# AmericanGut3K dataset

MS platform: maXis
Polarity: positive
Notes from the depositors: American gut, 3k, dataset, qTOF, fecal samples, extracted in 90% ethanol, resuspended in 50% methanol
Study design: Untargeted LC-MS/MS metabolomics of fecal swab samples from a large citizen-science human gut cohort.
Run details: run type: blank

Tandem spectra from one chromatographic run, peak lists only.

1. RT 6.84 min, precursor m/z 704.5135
| m/z | rel. int. |
|---|---|
| 81.070 | 4 |
| 111.114 | 6 |
| 121.091 | 4 |
| 125.034 | 4 |
| 164.919 | 4 |
| 166.065 | 4 |
| 173.078 | 4 |
| 184.058 | 4 |
| 227.203 | 7 |
| 239.240 | 4 |
| 242.283 | 4 |
| 251.218 | 3 |
| 254.247 | 6 |
| 282.264 | 5 |
| 294.280 | 5 |
| 296.991 | 4 |
| 298.241 | 5 |
| 313.279 | 9 |
| 315.272 | 4 |
| 377.124 | 3 |
| 377.221 | 3 |
| 384.748 | 4 |
| 386.357 | 3 |
| 448.266 | 5 |
| 518.288 | 4 |
| 519.263 | 4 |
| 561.466 | 4 |
| 563.006 | 5 |
| 563.503 | 100 |
| 563.573 | 3 |
| 564.504 | 39 |
| 565.515 | 8 |
| 700.700 | 4 |
| 702.348 | 3 |
| 702.471 | 4 |
| 704.518 | 33 |

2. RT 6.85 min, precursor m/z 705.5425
| m/z | rel. int. |
|---|---|
| 83.084 | 4 |
| 95.087 | 4 |
| 99.086 | 5 |
| 109.103 | 7 |
| 236.164 | 6 |
| 239.234 | 5 |
| 242.287 | 7 |
| 272.877 | 3 |
| 286.830 | 3 |
| 294.286 | 7 |
| 297.024 | 4 |
| 325.273 | 12 |
| 350.958 | 3 |
| 355.813 | 5 |
| 395.292 | 4 |
| 417.250 | 4 |
| 431.301 | 3 |
| 465.863 | 4 |
| 465.978 | 6 |
| 484.091 | 3 |
| 484.837 | 5 |
| 501.326 | 3 |
| 535.151 | 4 |
| 563.506 | 100 |
| 564.508 | 24 |
| 565.513 | 8 |
| 701.565 | 6 |
| 702.535 | 4 |
| 703.447 | 5 |
| 703.916 | 4 |
| 705.542 | 6 |

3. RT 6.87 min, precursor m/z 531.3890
| m/z | rel. int. |
|---|---|
| 75.042 | 6 |
| 164.928 | 6 |
| 180.063 | 11 |
| 200.860 | 6 |
| 208.964 | 11 |
| 212.956 | 10 |
| 260.997 | 6 |
| 311.297 | 6 |
| 335.064 | 12 |
| 365.115 | 5 |
| 367.196 | 6 |
| 417.251 | 9 |
| 439.883 | 9 |
| 484.281 | 10 |
| 492.863 | 9 |
| 531.388 | 100 |

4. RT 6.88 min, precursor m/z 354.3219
| m/z | rel. int. |
|---|---|
| 75.026 | 31 |
| 95.013 | 12 |
| 101.043 | 11 |
| 107.087 | 12 |
| 113.069 | 9 |
| 117.075 | 30 |
| 119.088 | 11 |
| 145.097 | 9 |
| 232.887 | 11 |
| 233.150 | 11 |
| 270.073 | 11 |
| 310.032 | 11 |
| 331.303 | 100 |
| 332.303 | 27 |
| 354.320 | 53 |

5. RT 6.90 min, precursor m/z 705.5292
| m/z | rel. int. |
|---|---|
| 79.055 | 4 |
| 95.083 | 7 |
| 113.130 | 5 |
| 184.055 | 4 |
| 239.236 | 5 |
| 242.286 | 6 |
| 252.236 | 5 |
| 261.102 | 6 |
| 282.270 | 4 |
| 285.248 | 4 |
| 285.812 | 4 |
| 294.284 | 7 |
| 325.251 | 6 |
| 353.322 | 7 |
| 392.812 | 4 |
| 396.290 | 5 |
| 409.995 | 5 |
| 479.328 | 4 |
| 485.125 | 5 |
| 563.355 | 4 |
| 563.508 | 100 |
| 563.694 | 3 |
| 564.503 | 42 |
| 565.531 | 10 |
| 591.174 | 4 |
| 602.770 | 5 |
| 650.466 | 5 |
| 702.506 | 4 |
| 702.868 | 4 |
| 705.533 | 8 |

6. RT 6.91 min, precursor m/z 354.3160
| m/z | rel. int. |
|---|---|
| 77.007 | 22 |
| 95.018 | 19 |
| 107.054 | 9 |
| 111.118 | 9 |
| 117.074 | 11 |
| 124.085 | 10 |
| 173.075 | 7 |
| 183.100 | 9 |
| 195.121 | 19 |
| 202.078 | 14 |
| 211.042 | 11 |
| 230.147 | 14 |
| 285.205 | 9 |
| 293.270 | 7 |
| 295.284 | 11 |
| 297.288 | 11 |
| 313.295 | 20 |
| 314.294 | 12 |
| 318.811 | 8 |
| 331.304 | 100 |
| 332.304 | 25 |
| 349.316 | 25 |

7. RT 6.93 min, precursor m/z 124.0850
| m/z | rel. int. |
|---|---|
| 123.092 | 13 |
| 124.037 | 9 |
| 124.086 | 100 |

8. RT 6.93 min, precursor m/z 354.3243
| m/z | rel. int. |
|---|---|
| 75.027 | 15 |
| 97.049 | 13 |
| 113.080 | 11 |
| 117.075 | 8 |
| 118.071 | 12 |
| 119.082 | 12 |
| 131.089 | 25 |
| 147.084 | 18 |
| 149.100 | 11 |
| 165.096 | 9 |
| 224.036 | 10 |
| 230.135 | 8 |
| 255.216 | 9 |
| 306.822 | 8 |
| 307.228 | 14 |
| 313.290 | 22 |
| 316.104 | 8 |
| 331.301 | 100 |
| 332.288 | 13 |
| 350.310 | 16 |
| 354.326 | 19 |

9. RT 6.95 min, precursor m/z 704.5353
| m/z | rel. int. |
|---|---|
| 79.053 | 5 |
| 81.069 | 4 |
| 136.122 | 7 |
| 137.133 | 5 |
| 141.961 | 5 |
| 168.044 | 8 |
| 182.876 | 3 |
| 195.002 | 4 |
| 247.236 | 4 |
| 269.265 | 6 |
| 282.280 | 8 |
| 294.275 | 6 |
| 363.284 | 4 |
| 390.272 | 5 |
| 501.002 | 5 |
| 536.552 | 5 |
| 560.316 | 4 |
| 563.507 | 100 |
| 564.510 | 49 |
| 565.513 | 7 |
| 567.925 | 4 |
| 569.195 | 6 |
| 600.867 | 4 |
| 627.410 | 4 |
| 647.237 | 3 |

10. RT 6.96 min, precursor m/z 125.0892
| m/z | rel. int. |
|---|---|
| 124.039 | 2 |
| 124.087 | 100 |
| 125.031 | 2 |
| 125.041 | 3 |
| 125.084 | 21 |

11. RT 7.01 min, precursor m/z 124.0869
| m/z | rel. int. |
|---|---|
| 123.096 | 12 |
| 124.022 | 3 |
| 124.035 | 3 |
| 124.087 | 100 |

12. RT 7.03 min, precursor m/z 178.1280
| m/z | rel. int. |
|---|---|
| 119.050 | 100 |
| 134.059 | 32 |
| 153.015 | 28 |

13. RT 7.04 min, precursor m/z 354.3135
| m/z | rel. int. |
|---|---|
| 77.005 | 46 |
| 85.045 | 14 |
| 95.018 | 31 |
| 96.016 | 13 |
| 99.062 | 14 |
| 113.077 | 9 |
| 124.076 | 14 |
| 127.096 | 9 |
| 129.072 | 14 |
| 131.084 | 14 |
| 142.947 | 14 |
| 147.084 | 10 |
| 189.103 | 9 |
| 215.922 | 9 |
| 218.912 | 9 |
| 227.225 | 15 |
| 230.145 | 10 |
| 237.163 | 9 |
| 237.201 | 10 |
| 282.283 | 17 |
| 285.261 | 8 |
| 289.949 | 15 |
| 295.274 | 25 |
| 296.909 | 8 |
| 308.195 | 13 |
| 313.289 | 11 |
| 314.296 | 30 |
| 331.307 | 100 |
| 332.310 | 24 |
| 352.319 | 11 |
| 354.317 | 76 |

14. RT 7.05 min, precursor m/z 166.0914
| m/z | rel. int. |
|---|---|
| 124.085 | 100 |
| 125.083 | 13 |
| 149.072 | 6 |
| 155.978 | 6 |

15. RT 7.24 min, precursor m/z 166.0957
| m/z | rel. int. |
|---|---|
| 75.945 | 9 |
| 105.071 | 6 |
| 124.087 | 45 |
| 125.073 | 15 |
| 166.098 | 100 |

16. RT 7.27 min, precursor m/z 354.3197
| m/z | rel. int. |
|---|---|
| 99.063 | 9 |
| 112.061 | 7 |
| 113.075 | 6 |
| 121.067 | 8 |
| 131.086 | 6 |
| 132.092 | 8 |
| 135.089 | 9 |
| 147.088 | 9 |
| 153.168 | 6 |
| 168.062 | 9 |
| 176.070 | 8 |
| 231.207 | 8 |
| 247.164 | 8 |
| 254.144 | 7 |
| 263.240 | 10 |
| 267.113 | 7 |
| 268.257 | 10 |
| 271.083 | 9 |
| 295.231 | 6 |
| 313.296 | 33 |
| 314.293 | 20 |
| 330.965 | 5 |
| 331.304 | 100 |
| 331.656 | 8 |
| 332.302 | 24 |
| 335.293 | 7 |
| 337.223 | 7 |
| 338.348 | 6 |
| 352.178 | 7 |
| 352.357 | 6 |
| 354.319 | 40 |

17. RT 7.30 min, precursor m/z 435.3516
| m/z | rel. int. |
|---|---|
| 98.984 | 100 |
| 141.073 | 7 |
| 173.134 | 5 |
| 173.993 | 10 |
| 285.814 | 7 |
| 313.198 | 7 |
| 323.190 | 5 |
| 371.050 | 7 |
| 375.325 | 8 |
| 410.285 | 6 |

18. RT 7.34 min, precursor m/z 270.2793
| m/z | rel. int. |
|---|---|
| 211.208 | 7 |
| 219.133 | 5 |
| 239.115 | 10 |
| 270.281 | 100 |

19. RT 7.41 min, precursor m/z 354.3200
| m/z | rel. int. |
|---|---|
| 77.007 | 9 |
| 77.045 | 5 |
| 93.037 | 5 |
| 95.014 | 4 |
| 102.042 | 3 |
| 103.055 | 6 |
| 122.068 | 4 |
| 131.085 | 3 |
| 135.046 | 5 |
| 147.077 | 6 |
| 149.118 | 3 |
| 190.903 | 5 |
| 195.213 | 4 |
| 197.132 | 5 |
| 205.189 | 5 |
| 207.063 | 4 |
| 213.118 | 4 |
| 233.109 | 3 |
| 234.866 | 7 |
| 285.263 | 9 |
| 295.278 | 10 |
| 296.147 | 7 |
| 308.903 | 5 |
| 310.316 | 11 |
| 313.292 | 35 |
| 314.277 | 3 |
| 331.303 | 100 |
| 332.305 | 16 |
| 333.295 | 5 |
| 338.347 | 5 |
| 345.188 | 4 |
| 349.335 | 7 |
| 354.321 | 37 |

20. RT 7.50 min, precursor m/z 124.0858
| m/z | rel. int. |
|---|---|
| 80.052 | 2 |
| 84.066 | 4 |
| 124.087 | 100 |

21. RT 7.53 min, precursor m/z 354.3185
| m/z | rel. int. |
|---|---|
| 77.006 | 9 |
| 89.040 | 7 |
| 93.038 | 6 |
| 95.015 | 4 |
| 95.083 | 6 |
| 97.103 | 9 |
| 99.066 | 10 |
| 113.077 | 7 |
| 131.087 | 12 |
| 147.085 | 14 |
| 167.179 | 4 |
| 295.280 | 15 |
| 313.289 | 34 |
| 330.792 | 6 |
| 331.299 | 100 |
| 332.308 | 20 |
| 333.301 | 9 |
| 349.315 | 5 |
| 354.315 | 36 |

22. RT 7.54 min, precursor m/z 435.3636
| m/z | rel. int. |
|---|---|
| 85.107 | 8 |
| 98.983 | 100 |
| 157.001 | 8 |
| 185.033 | 9 |
| 186.121 | 8 |
| 190.899 | 6 |
| 237.235 | 6 |
| 261.132 | 9 |
| 268.173 | 5 |
| 285.273 | 7 |
| 308.233 | 5 |
| 380.250 | 11 |
| 393.322 | 5 |
| 409.309 | 8 |
| 433.285 | 4 |

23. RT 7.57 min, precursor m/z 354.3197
| m/z | rel. int. |
|---|---|
| 80.019 | 7 |
| 97.099 | 6 |
| 111.059 | 6 |
| 113.078 | 10 |
| 117.073 | 8 |
| 147.086 | 13 |
| 159.025 | 4 |
| 181.194 | 4 |
| 187.154 | 7 |
| 201.084 | 4 |
| 205.115 | 6 |
| 216.890 | 6 |
| 232.963 | 5 |
| 236.766 | 6 |
| 237.194 | 7 |
| 238.871 | 5 |
| 247.203 | 4 |
| 256.206 | 4 |
| 260.183 | 5 |
| 293.259 | 14 |
| 295.284 | 4 |
| 311.084 | 8 |
| 313.294 | 40 |
| 315.294 | 9 |
| 331.236 | 7 |
| 331.304 | 100 |
| 332.301 | 27 |
| 338.351 | 9 |
| 349.267 | 6 |
| 349.320 | 6 |
| 350.315 | 6 |
| 354.319 | 62 |

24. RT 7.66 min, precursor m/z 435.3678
| m/z | rel. int. |
|---|---|
| 98.984 | 100 |
| 112.089 | 7 |
| 116.994 | 12 |
| 157.121 | 8 |
| 180.963 | 4 |
| 191.125 | 3 |
| 195.113 | 7 |
| 197.010 | 13 |
| 345.039 | 3 |
| 351.178 | 4 |
| 435.374 | 4 |

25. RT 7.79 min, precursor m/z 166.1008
| m/z | rel. int. |
|---|---|
| 124.087 | 100 |
| 125.091 | 49 |
| 148.086 | 38 |

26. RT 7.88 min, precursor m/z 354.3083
| m/z | rel. int. |
|---|---|
| 77.005 | 4 |
| 79.020 | 5 |
| 99.063 | 14 |
| 121.067 | 10 |
| 131.088 | 7 |
| 132.092 | 6 |
| 135.083 | 6 |
| 139.146 | 8 |
| 141.168 | 7 |
| 143.094 | 5 |
| 147.085 | 7 |
| 200.861 | 8 |
| 295.277 | 4 |
| 296.275 | 5 |
| 313.258 | 4 |
| 313.291 | 28 |
| 314.294 | 5 |
| 331.301 | 100 |
| 332.308 | 37 |
| 338.346 | 6 |
| 344.814 | 5 |
| 349.314 | 13 |

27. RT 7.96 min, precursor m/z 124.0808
| m/z | rel. int. |
|---|---|
| 83.062 | 100 |
| 84.044 | 27 |

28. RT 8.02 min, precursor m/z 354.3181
| m/z | rel. int. |
|---|---|
| 75.025 | 7 |
| 77.006 | 24 |
| 93.030 | 6 |
| 99.059 | 8 |
| 107.050 | 14 |
| 111.063 | 5 |
| 113.078 | 6 |
| 125.078 | 6 |
| 131.089 | 31 |
| 135.080 | 14 |
| 147.074 | 6 |
| 149.093 | 6 |
| 155.177 | 5 |
| 179.180 | 9 |
| 220.267 | 8 |
| 227.131 | 7 |
| 257.227 | 5 |
| 283.239 | 5 |
| 295.279 | 6 |
| 303.304 | 5 |
| 311.286 | 10 |
| 313.289 | 40 |
| 314.298 | 6 |
| 331.305 | 100 |
| 332.297 | 19 |
| 333.313 | 6 |
| 337.172 | 5 |
| 338.343 | 7 |
| 354.321 | 98 |

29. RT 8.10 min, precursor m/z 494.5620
| m/z | rel. int. |
|---|---|
| 98.984 | 6 |
| 133.084 | 6 |
| 173.130 | 5 |
| 190.903 | 8 |
| 254.302 | 6 |
| 257.051 | 5 |
| 265.185 | 7 |
| 284.807 | 6 |
| 373.730 | 5 |
| 398.723 | 6 |
| 435.272 | 7 |
| 494.568 | 100 |

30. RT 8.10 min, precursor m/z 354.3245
| m/z | rel. int. |
|---|---|
| 75.025 | 7 |
| 76.023 | 5 |
| 77.005 | 15 |
| 83.086 | 9 |
| 99.064 | 12 |
| 101.044 | 13 |
| 111.120 | 12 |
| 113.076 | 8 |
| 115.055 | 8 |
| 121.068 | 10 |
| 131.089 | 10 |
| 145.103 | 8 |
| 163.116 | 12 |
| 184.893 | 6 |
| 224.782 | 6 |
| 257.221 | 7 |
| 295.277 | 8 |
| 313.293 | 19 |
| 314.298 | 15 |
| 316.872 | 8 |
| 331.301 | 100 |
| 332.295 | 6 |
| 354.324 | 21 |

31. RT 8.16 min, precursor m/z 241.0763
| m/z | rel. int. |
|---|---|
| 85.101 | 100 |
| 158.074 | 43 |
| 199.065 | 37 |

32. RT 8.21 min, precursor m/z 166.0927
| m/z | rel. int. |
|---|---|
| 78.045 | 22 |
| 84.045 | 39 |
| 124.050 | 19 |
| 124.085 | 100 |
| 125.068 | 20 |
| 125.090 | 37 |
| 148.084 | 16 |

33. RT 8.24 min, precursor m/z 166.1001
| m/z | rel. int. |
|---|---|
| 83.064 | 5 |
| 85.041 | 9 |
| 123.953 | 4 |
| 124.087 | 49 |
| 125.069 | 4 |
| 125.090 | 4 |
| 126.063 | 3 |
| 148.090 | 5 |
| 149.142 | 3 |
| 150.068 | 8 |
| 166.097 | 100 |

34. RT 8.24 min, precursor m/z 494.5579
| m/z | rel. int. |
|---|---|
| 98.984 | 100 |
| 138.064 | 25 |
| 247.239 | 18 |
| 325.251 | 31 |
| 364.868 | 42 |
| 408.302 | 22 |
| 425.212 | 18 |
| 429.332 | 23 |
| 438.241 | 30 |
| 473.714 | 24 |
| 474.423 | 20 |
| 477.822 | 22 |
| 491.458 | 19 |

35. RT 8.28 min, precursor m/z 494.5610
| m/z | rel. int. |
|---|---|
| 81.033 | 3 |
| 95.084 | 3 |
| 98.986 | 16 |
| 113.130 | 3 |
| 114.134 | 3 |
| 215.149 | 2 |
| 233.174 | 3 |
| 267.177 | 3 |
| 310.308 | 3 |
| 370.726 | 2 |
| 377.190 | 2 |
| 392.198 | 4 |
| 419.237 | 2 |
| 435.270 | 2 |
| 437.998 | 4 |
| 457.326 | 2 |
| 477.077 | 2 |
| 491.250 | 2 |
| 491.966 | 2 |
| 494.567 | 100 |

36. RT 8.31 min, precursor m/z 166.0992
| m/z | rel. int. |
|---|---|
| 84.042 | 3 |
| 110.064 | 3 |
| 123.092 | 2 |
| 124.086 | 53 |
| 125.086 | 10 |
| 143.970 | 2 |
| 148.081 | 3 |
| 155.982 | 4 |
| 166.097 | 100 |

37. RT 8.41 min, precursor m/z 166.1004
| m/z | rel. int. |
|---|---|
| 84.043 | 4 |
| 124.086 | 98 |
| 125.069 | 11 |
| 166.098 | 100 |

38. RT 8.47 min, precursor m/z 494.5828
| m/z | rel. int. |
|---|---|
| 90.976 | 48 |
| 98.984 | 100 |
| 100.083 | 47 |
| 119.087 | 58 |
| 152.043 | 39 |
| 162.911 | 37 |
| 173.023 | 48 |
| 187.039 | 31 |
| 240.109 | 31 |
| 240.237 | 76 |
| 266.757 | 40 |
| 267.149 | 40 |
| 267.174 | 55 |
| 267.230 | 32 |
| 283.186 | 63 |
| 398.866 | 27 |
| 406.448 | 27 |
| 435.251 | 29 |
| 435.348 | 35 |
| 457.345 | 55 |
| 475.314 | 40 |
| 492.545 | 58 |

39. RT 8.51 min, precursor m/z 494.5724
| m/z | rel. int. |
|---|---|
| 87.043 | 3 |
| 98.984 | 19 |
| 157.118 | 3 |
| 167.074 | 4 |
| 227.074 | 4 |
| 248.261 | 3 |
| 270.328 | 4 |
| 271.319 | 2 |
| 300.825 | 2 |
| 357.085 | 2 |
| 392.095 | 2 |
| 407.337 | 2 |
| 435.246 | 2 |
| 435.355 | 5 |
| 444.364 | 2 |
| 454.332 | 2 |
| 467.336 | 3 |
| 476.206 | 2 |
| 489.417 | 2 |
| 492.556 | 2 |
| 494.565 | 100 |

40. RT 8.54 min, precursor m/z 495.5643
| m/z | rel. int. |
|---|---|
| 98.983 | 85 |
| 162.906 | 7 |
| 220.820 | 10 |
| 265.170 | 9 |
| 267.173 | 12 |
| 315.232 | 8 |
| 423.322 | 7 |
| 453.344 | 11 |
| 457.332 | 8 |
| 492.531 | 14 |
| 492.569 | 9 |
| 493.476 | 14 |
| 493.552 | 18 |
| 495.572 | 100 |
